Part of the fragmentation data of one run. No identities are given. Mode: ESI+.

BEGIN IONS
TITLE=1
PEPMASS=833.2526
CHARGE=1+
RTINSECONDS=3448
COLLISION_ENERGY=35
271.0698 77
272.1685 11
433.1694 10
519.1664 100
520.1345 22
586.4069 3
587.3163 9
817.3063 4
END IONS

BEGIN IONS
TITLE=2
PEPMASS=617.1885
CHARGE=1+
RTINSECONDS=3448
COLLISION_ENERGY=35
359.3392 3
417.2870 4
454.2393 4
472.4236 3
479.2702 7
484.5138 4
488.5579 3
493.3697 4
507.2590 3
521.6265 3
530.2665 3
551.2087 6
555.4783 7
557.5349 5
571.2969 10
573.3309 30
581.3653 4
583.3184 4
586.3234 4
589.3049 4
598.3859 16
599.3845 100
607.7980 3
END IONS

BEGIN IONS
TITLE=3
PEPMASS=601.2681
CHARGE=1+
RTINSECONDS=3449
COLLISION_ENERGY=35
436.3519 3
448.2557 15
511.2962 4
539.2871 21
540.4101 7
555.3525 5
557.3379 4
565.3244 23
566.3185 11
583.2906 100
END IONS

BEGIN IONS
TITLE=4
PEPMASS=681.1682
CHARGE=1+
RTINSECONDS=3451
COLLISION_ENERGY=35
286.1404 9
301.1133 100
463.1847 5
505.2142 4
549.2221 54
595.1253 7
END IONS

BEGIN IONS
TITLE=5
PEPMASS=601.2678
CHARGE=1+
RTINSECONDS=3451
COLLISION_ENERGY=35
448.2194 15
511.4454 4
539.3729 18
540.4154 8
555.4398 6
557.2880 5
565.3403 20
566.3060 9
583.2866 100
END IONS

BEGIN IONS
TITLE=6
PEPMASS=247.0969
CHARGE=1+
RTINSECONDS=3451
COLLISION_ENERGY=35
174.9886 32
229.0599 100
END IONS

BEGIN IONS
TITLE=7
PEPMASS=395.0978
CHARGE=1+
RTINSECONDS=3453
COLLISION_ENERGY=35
118.9650 5
126.9530 3
146.9043 100
164.9528 4
231.0661 4
291.1200 12
377.1714 13
END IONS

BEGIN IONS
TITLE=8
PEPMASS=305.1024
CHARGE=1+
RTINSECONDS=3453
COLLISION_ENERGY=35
202.9507 100
END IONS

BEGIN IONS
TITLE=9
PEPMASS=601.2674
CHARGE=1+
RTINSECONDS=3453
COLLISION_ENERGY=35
448.2243 14
511.4390 4
539.3718 18
540.4878 6
555.3797 5
557.2899 4
565.3918 21
566.4371 7
583.3304 100
END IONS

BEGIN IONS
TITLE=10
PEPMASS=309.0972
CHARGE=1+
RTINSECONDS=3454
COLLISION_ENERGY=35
146.9916 100
165.0762 6
213.0267 4
273.3310 5
290.1677 7
291.2150 34
300.2349 8
END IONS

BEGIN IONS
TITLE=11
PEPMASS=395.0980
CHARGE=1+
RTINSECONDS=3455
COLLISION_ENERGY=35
118.9743 4
146.9422 100
164.9598 6
231.0138 4
291.1818 14
377.1909 14
END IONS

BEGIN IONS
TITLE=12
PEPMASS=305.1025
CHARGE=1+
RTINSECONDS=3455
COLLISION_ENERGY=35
203.0091 100
END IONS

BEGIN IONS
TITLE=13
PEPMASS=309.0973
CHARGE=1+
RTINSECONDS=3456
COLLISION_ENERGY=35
146.9682 100
165.0822 6
204.9978 5
206.0235 3
213.1302 5
273.0768 3
291.1444 30
300.1677 7
END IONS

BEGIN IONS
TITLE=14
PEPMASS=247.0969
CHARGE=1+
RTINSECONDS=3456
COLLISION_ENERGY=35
175.0134 32
229.0943 100
END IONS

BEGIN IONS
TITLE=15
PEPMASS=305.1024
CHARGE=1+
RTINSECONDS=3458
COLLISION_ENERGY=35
202.9807 100
END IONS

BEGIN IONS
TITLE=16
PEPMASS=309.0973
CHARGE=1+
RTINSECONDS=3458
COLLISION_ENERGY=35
146.9392 100
165.0818 3
204.0813 4
205.1161 4
206.1288 5
291.0552 37
300.1976 6
END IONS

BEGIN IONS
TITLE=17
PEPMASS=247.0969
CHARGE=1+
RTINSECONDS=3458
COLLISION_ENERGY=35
174.9777 32
229.0514 100
END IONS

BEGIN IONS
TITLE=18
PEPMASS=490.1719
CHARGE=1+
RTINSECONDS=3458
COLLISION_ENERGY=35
150.1369 20
216.0465 16
242.0470 16
271.2917 13
272.2084 13
301.1653 11
307.1421 24
335.0976 21
341.4187 11
382.8102 21
413.1616 26
417.3648 25
418.4254 17
427.4842 13
453.2046 16
454.3886 10
463.3602 19
471.4572 20
472.3912 100
482.3224 23
END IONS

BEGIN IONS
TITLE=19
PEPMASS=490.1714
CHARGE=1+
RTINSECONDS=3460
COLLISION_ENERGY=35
203.1254 26
241.2151 16
290.8993 16
299.2953 19
351.2583 34
352.9142 16
364.3493 25
366.3515 46
403.0605 18
415.3636 22
428.3046 20
444.1841 18
457.8316 62
461.2427 23
462.1863 100
471.1684 41
472.5098 51
473.4365 63
475.1385 18
END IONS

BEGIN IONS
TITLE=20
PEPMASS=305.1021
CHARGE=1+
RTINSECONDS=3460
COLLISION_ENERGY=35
203.0253 100
203.9927 11
END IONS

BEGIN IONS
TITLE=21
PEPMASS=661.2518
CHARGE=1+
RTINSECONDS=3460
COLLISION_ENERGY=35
611.3541 34
629.2196 100
643.2706 90
END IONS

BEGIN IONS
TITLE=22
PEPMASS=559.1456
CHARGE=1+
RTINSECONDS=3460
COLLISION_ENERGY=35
181.0387 4
247.1829 5
268.0177 5
297.1565 4
315.1741 4
319.3731 8
325.2095 11
351.8610 5
366.2230 8
395.1682 14
408.1412 6
411.1003 4
413.2162 6
455.3352 19
467.4856 5
468.3928 4
469.2457 6
474.1918 8
476.6970 12
479.7017 6
486.2215 5
487.4865 6
488.7162 4
493.1577 8
499.2895 10
507.1700 8
513.1955 9
514.4114 7
522.4672 4
525.2422 4
528.5800 4
537.7893 6
540.1702 33
541.3586 100
543.2768 16
550.5622 4
END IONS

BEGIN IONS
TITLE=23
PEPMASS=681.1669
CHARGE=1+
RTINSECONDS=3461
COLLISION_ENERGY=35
286.0877 10
301.0917 100
463.1200 7
505.2578 5
531.2354 3
549.1354 61
595.1952 8
662.1702 4
663.2744 4
END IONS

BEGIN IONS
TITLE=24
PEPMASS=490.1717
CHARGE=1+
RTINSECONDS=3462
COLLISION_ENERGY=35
150.1293 17
169.1863 10
171.1525 14
331.0561 13
343.2470 21
351.3730 18
353.2841 11
378.8227 21
386.1532 22
408.4101 13
445.2004 30
447.1617 10
449.1672 11
454.3707 23
458.8557 10
460.3146 13
462.1231 19
471.4279 18
472.3493 100
END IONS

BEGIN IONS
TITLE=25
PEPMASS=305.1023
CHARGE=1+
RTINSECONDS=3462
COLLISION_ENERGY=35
203.0952 100
204.0112 13
END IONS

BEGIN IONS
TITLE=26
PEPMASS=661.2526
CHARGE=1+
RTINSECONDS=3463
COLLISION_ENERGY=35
611.3822 36
629.2363 100
643.2454 98
END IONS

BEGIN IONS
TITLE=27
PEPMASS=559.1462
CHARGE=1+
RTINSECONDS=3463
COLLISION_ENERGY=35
240.2118 15
254.9391 12
256.1948 18
272.2262 20
275.7901 25
308.6654 22
317.2496 22
327.3359 11
358.8766 15
369.2747 11
378.9531 20
393.9949 14
395.1749 23
396.2832 25
435.2272 16
455.0919 41
473.3555 22
474.7224 11
476.3826 18
486.3162 11
487.5580 15
490.0618 11
495.2861 20
499.4138 41
509.6837 27
513.3929 27
514.3328 60
515.3885 43
523.0135 41
527.1104 13
528.9648 16
540.3995 92
541.2902 100
542.1346 35
543.6154 49
550.2094 18
END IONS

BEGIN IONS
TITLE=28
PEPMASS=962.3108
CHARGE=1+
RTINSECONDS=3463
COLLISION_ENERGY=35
409.9223 27
489.9470 36
520.2734 100
631.4284 57
645.5986 33
714.4555 42
716.4752 61
760.2794 27
785.5735 27
799.3035 51
806.9693 30
931.6959 39
944.1234 39
END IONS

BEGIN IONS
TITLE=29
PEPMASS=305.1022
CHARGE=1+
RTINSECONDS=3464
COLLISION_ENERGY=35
203.0136 100
204.0043 8
END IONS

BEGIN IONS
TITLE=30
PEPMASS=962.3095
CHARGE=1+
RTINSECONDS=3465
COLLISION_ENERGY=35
290.1675 33
519.3376 87
696.6865 36
745.9877 73
835.4686 100
943.6902 29
END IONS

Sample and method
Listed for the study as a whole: Petroselinum crispum, blank sample
MS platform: LTQ-FT (Thermo Fisher Scientific)
Run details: treatment: cultivation shelf grown, 34S labeled; cultivar: Paramount; tissue: shoot; organism: Petroselinum crispum
Data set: LC-MS analysis of parsley
Repository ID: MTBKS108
